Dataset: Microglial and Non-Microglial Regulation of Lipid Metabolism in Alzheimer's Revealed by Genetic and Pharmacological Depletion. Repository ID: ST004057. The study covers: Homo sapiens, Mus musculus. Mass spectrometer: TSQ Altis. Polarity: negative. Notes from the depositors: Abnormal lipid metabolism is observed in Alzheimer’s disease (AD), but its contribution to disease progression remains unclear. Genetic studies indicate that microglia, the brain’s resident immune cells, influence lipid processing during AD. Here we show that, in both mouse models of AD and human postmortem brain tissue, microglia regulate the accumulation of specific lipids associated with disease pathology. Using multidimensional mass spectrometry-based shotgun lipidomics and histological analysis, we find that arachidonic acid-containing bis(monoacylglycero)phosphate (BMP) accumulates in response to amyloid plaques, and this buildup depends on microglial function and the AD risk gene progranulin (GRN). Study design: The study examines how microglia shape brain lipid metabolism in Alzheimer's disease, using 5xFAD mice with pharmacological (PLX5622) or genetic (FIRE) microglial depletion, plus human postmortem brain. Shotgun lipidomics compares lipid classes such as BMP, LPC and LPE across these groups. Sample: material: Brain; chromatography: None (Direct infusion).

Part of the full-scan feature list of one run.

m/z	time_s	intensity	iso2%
697.6	46	5.3e4	-
625.3	46	5.0e4	-
616.4	46	4.9e4	-
874.8	46	4.1e4	-
758.9	47	8.6e4	-
701.3	47	8.5e4	-
866.5	47	7.9e4	-
860.2	47	7.8e4	-
613.4	47	7.2e4	-
823.1	47	6.6e4	-
651.8	47	5.6e4	-
931.7	47	5.5e4	-
929.2	47	4.4e4	-
943.3	47	3.2e4	-
806.0	47	8.3e4	-
903.8	47	6.3e4	-
883.9	47	6.1e4	-
713.0	47	5.7e4	-
992.4	47	3.3e4	-
999.5	47	2.7e4	-
726.1	48	1.4e5	-
743.3	48	8.7e4	-
814.0	48	8.2e4	-
813.1	48	6.9e4	-
720.7	48	6.6e4	-
800.9	48	5.5e4	-
606.7	48	5.3e4	-
718.0	48	4.6e4	-
981.2	49	7.7e4	-
953.2	49	5.5e4	-
650.1	49	4.9e4	-
995.1	49	4.8e4	-
997.0	49	4.6e4	-
609.9	49	4.4e4	-
914.7	49	3.6e4	-
815.9	50	8.0e4	-
899.5	50	6.8e4	-
802.9	50	6.5e4	-
958.7	50	4.0e4	-
967.0	50	3.4e4	-
